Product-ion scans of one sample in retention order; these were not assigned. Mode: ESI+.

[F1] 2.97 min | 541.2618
541.2623, 1000 | 539.2675, 340 | 481.2629, 39 | 120.0814, 18 | 86.0961, 17 | 215.1417, 14 | 229.1572, 13 | 129.1034, 12 | 136.0763, 12 | 180.1032, 9

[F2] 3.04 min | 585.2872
585.2883, 1000 | 583.2930, 234 | 525.2881, 17 | 86.0966, 13 | 120.0810, 13 | 136.0769, 12 | 129.1042, 10 | 180.1028, 9 | 342.1295, 8 | 185.0936, 8

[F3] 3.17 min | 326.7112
164.0717, 1000 | 136.0765, 567 | 182.0828, 151 | 165.0758, 134 | 89.0596, 122 | 133.0869, 88 | 210.0924, 85 | 228.1023, 63 | 126.0903, 54 | 137.0785, 49

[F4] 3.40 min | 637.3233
344.1736, 1000 | 637.3227, 458 | 343.1661, 393 | 345.1771, 215 | 469.2569, 215 | 512.2390, 154 | 470.2607, 77 | 513.2419, 49 | 346.1797, 29 | 468.2489, 25

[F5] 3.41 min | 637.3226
344.1737, 1000 | 343.1661, 388 | 637.3226, 375 | 345.1773, 220 | 469.2569, 193 | 512.2387, 130 | 470.2610, 66 | 513.2426, 45 | 346.1805, 26 | 468.2492, 23

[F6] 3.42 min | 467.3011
156.0779, 1000 | 110.0717, 543 | 344.1737, 514 | 345.1783, 182 | 133.0868, 121 | 180.1037, 113 | 343.1662, 100 | 89.0599, 81 | 157.0807, 77 | 285.1605, 62

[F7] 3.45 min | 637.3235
344.1738, 1000 | 637.3239, 439 | 343.1663, 412 | 345.1769, 220 | 469.2579, 208 | 512.2397, 147 | 470.2614, 74 | 513.2430, 58 | 180.1028, 42 | 346.1792, 34

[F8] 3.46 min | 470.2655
345.1819, 1000 | 156.0780, 731 | 470.2655, 440 | 110.0717, 419 | 468.3077, 336 | 344.1739, 283 | 346.1852, 230 | 166.0876, 149 | 180.1033, 126 | 285.1615, 88

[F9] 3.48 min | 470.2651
345.1819, 1000 | 470.2653, 582 | 346.1852, 225 | 156.0780, 171 | 110.0716, 109 | 344.1731, 94 | 166.0874, 93 | 468.3064, 75 | 126.0922, 60 | 180.1031, 57

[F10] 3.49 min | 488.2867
196.1095, 1000 | 488.2862, 233 | 178.0988, 223 | 474.3580, 141 | 197.1127, 118 | 361.1878, 59 | 184.1094, 58 | 180.1037, 57 | 110.0716, 46 | 345.1458, 37

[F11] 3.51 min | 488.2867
196.1096, 1000 | 178.0988, 235 | 488.2866, 200 | 197.1127, 105 | 361.1895, 104 | 474.3587, 90 | 180.1035, 88 | 360.1458, 79 | 345.1463, 72 | 120.0813, 64

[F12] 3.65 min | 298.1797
285.1610, 1000 | 166.0878, 876 | 126.0921, 750 | 83.0863, 596 | 213.1397, 484 | 212.1315, 356 | 225.1402, 312 | 271.1459, 296 | 286.1644, 294 | 152.0711, 285

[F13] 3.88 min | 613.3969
180.1034, 1000 | 181.1069, 330 | 182.1187, 313 | 307.2029, 263 | 303.1718, 238 | 304.1754, 182 | 305.1840, 76 | 247.1830, 69 | 611.3483, 46 | 485.2484, 46

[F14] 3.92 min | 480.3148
382.3480, 1000 | 383.3510, 316 | 380.3322, 142 | 381.3349, 46 | 478.3001, 39 | 398.3423, 39 | 384.3553, 38 | 400.3588, 27 | 480.3139, 26

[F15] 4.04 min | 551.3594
300.1844, 1000 | 426.2758, 794 | 301.1913, 548 | 299.1772, 498 | 551.3595, 444 | 549.3446, 279 | 427.2794, 220 | 425.2680, 215 | 424.2598, 184 | 302.1953, 86

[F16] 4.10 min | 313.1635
313.1653, 1000 | 105.0712, 156 | 156.0770, 151 | 84.0809, 127 | 91.0539, 123 | 149.0615, 116 | 147.0820, 114 | 93.0697, 110 | 95.0849, 100 | 125.0974, 87

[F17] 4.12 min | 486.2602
486.2608, 1000 | 361.1770, 826 | 430.3326, 530 | 346.1536, 324 | 273.2232, 248 | 345.1461, 221 | 362.1805, 220 | 359.1605, 218 | 180.1035, 194 | 412.3237, 176

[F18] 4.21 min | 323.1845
323.1848, 1000 | 196.1338, 228 | 136.1121, 188 | 180.1025, 141 | 159.1165, 87 | 108.0812, 78 | 105.0706, 76 | 133.1021, 70 | 109.1021, 65 | 119.0889, 61

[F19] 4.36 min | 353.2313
353.2303, 1000 | 351.2149, 169 | 133.1036, 161 | 135.1157, 156 | 84.0809, 156 | 147.1172, 148 | 145.1033, 129 | 183.1130, 123 | 119.0866, 120 | 173.1322, 113

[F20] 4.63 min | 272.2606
272.2607, 1000 | 201.0562, 715 | 135.0451, 686 | 143.0508, 362 | 115.0549, 309 | 104.0713, 220 | 171.0462, 188 | 202.0587, 90 | 159.0458, 83 | 173.0617, 61

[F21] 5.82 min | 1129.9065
359.2956, 1000 | 360.2990, 261 | 341.2850, 132 | 323.2746, 42 | 361.3019, 35 | 342.2888, 34 | 195.1393, 30 | 249.1866, 27 | 149.1334, 27 | 263.2023, 27

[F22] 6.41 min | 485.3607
485.3605, 1000 | 483.3477, 90 | 482.3689, 87 | 321.2767, 23 | 322.2833, 21 | 165.0912, 12 | 397.2731, 11 | 166.0928, 10 | 466.3430, 9 | 319.2597, 8

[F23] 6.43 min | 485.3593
485.3589, 1000 | 483.3448, 144 | 482.3699, 117 | 321.2795, 35 | 180.1045, 22 | 483.2577, 21 | 109.1011, 19 | 301.0648, 18 | 165.0920, 17 | 319.2610, 16

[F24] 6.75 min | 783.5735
403.2825, 1000 | 404.2857, 265 | 401.2672, 103 | 405.2912, 46 | 402.2705, 28

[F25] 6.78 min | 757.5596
377.2671, 1000 | 403.2824, 924 | 378.2701, 250 | 404.2853, 238 | 401.2667, 209 | 402.2706, 57 | 405.2924, 54 | 379.2765, 40 | 125.0220, 32

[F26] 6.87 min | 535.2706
535.2700, 1000 | 509.2919, 215 | 510.2939, 70 | 437.2696, 46 | 522.2631, 41 | 476.2570, 34 | 507.2730, 27 | 508.2485, 25 | 463.2848, 21 | 449.2371, 15

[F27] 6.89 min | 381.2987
381.2978, 1000 | 379.2819, 178 | 113.0611, 173 | 135.1191, 128 | 121.1017, 117 | 95.0858, 95 | 93.0692, 87 | 81.0694, 85 | 209.0804, 71 | 95.0493, 71

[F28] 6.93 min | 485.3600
485.3597, 1000 | 483.3789, 370 | 482.3664, 65 | 482.2688, 14 | 483.2640, 13 | 467.3459, 12 | 147.1177, 10 | 223.0936, 9 | 453.3709, 9 | 203.0746, 9

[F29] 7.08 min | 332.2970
332.2969, 1000 | 95.0858, 177 | 126.0929, 145 | 109.1018, 144 | 98.0596, 135 | 154.1236, 122 | 97.1027, 92 | 93.0686, 83 | 278.2500, 82 | 121.1015, 78

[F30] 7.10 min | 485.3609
485.3604, 1000 | 483.3768, 250 | 482.3716, 118 | 482.2650, 35 | 237.1138, 33 | 227.1064, 23 | 155.0137, 21 | 483.2503, 20 | 295.1567, 18 | 195.1017, 17

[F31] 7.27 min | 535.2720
535.2704, 1000 | 507.2775, 81 | 509.2884, 64 | 447.2206, 40 | 508.2749, 40 | 435.2530, 28 | 533.3760, 27 | 506.2275, 24 | 463.2862, 23 | 510.2982, 23

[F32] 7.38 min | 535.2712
535.2705, 1000 | 509.2931, 78 | 507.2772, 74 | 447.2226, 37 | 329.2440, 29 | 533.3809, 26 | 508.2788, 26 | 506.2360, 24 | 507.2322, 24 | 435.2579, 24

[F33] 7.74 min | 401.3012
401.2987, 1000 | 399.3103, 210 | 398.3456, 104

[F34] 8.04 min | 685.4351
685.4359, 1000 | 682.4915, 54 | 682.9929, 48 | 683.4893, 31 | 683.6292, 22 | 682.1417, 16 | 216.9233, 11 | 682.7889, 11 | 681.7995, 11 | 667.1252, 10

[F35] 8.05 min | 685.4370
685.4363, 1000 | 682.4917, 38 | 682.9885, 24 | 683.4498, 23 | 683.5744, 12 | 683.6105, 12 | 216.9245, 10 | 682.1334, 9 | 123.0443, 9 | 226.9534, 7

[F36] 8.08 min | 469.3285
469.3257, 1000 | 104.9924, 836 | 200.9548, 166 | 409.3049, 161 | 184.8889, 66 | 467.2576, 54 | 223.0952, 49 | 181.0782, 45 | 237.1109, 45 | 198.9960, 44

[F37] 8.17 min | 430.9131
429.3316, 1000 | 158.9653, 218 | 90.9768, 184 | 226.9514, 120 | 184.8884, 38

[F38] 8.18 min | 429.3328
429.3305, 1000 | 158.9656, 413 | 90.9766, 334 | 226.9533, 180 | 165.0944, 87 | 149.0943, 30 | 164.0820, 17 | 427.3474, 17

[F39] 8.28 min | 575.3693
475.3521, 1000 | 209.0558, 400 | 476.3556, 320 | 575.3669, 123 | 493.3613, 70 | 477.3595, 46 | 210.0586, 36 | 494.3685, 22

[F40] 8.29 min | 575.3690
475.3530, 1000 | 209.0563, 450 | 476.3549, 338 | 575.3692, 101 | 493.3634, 68 | 210.0589, 66 | 477.3579, 43 | 494.3628, 28 | 164.9222, 26

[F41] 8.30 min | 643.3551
475.3523, 1000 | 476.3559, 348 | 575.3682, 321 | 576.3719, 134 | 209.0578, 119 | 493.3643, 84 | 477.3586, 44 | 641.4991, 39 | 641.5837, 36 | 577.3750, 35

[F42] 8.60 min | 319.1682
319.1672, 1000 | 184.8911, 136 | 213.1137, 97 | 278.1439, 87 | 237.1143, 57 | 107.0612, 49 | 214.1206, 43 | 212.1035, 34

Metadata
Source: Homo sapiens
Mass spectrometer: maXis
This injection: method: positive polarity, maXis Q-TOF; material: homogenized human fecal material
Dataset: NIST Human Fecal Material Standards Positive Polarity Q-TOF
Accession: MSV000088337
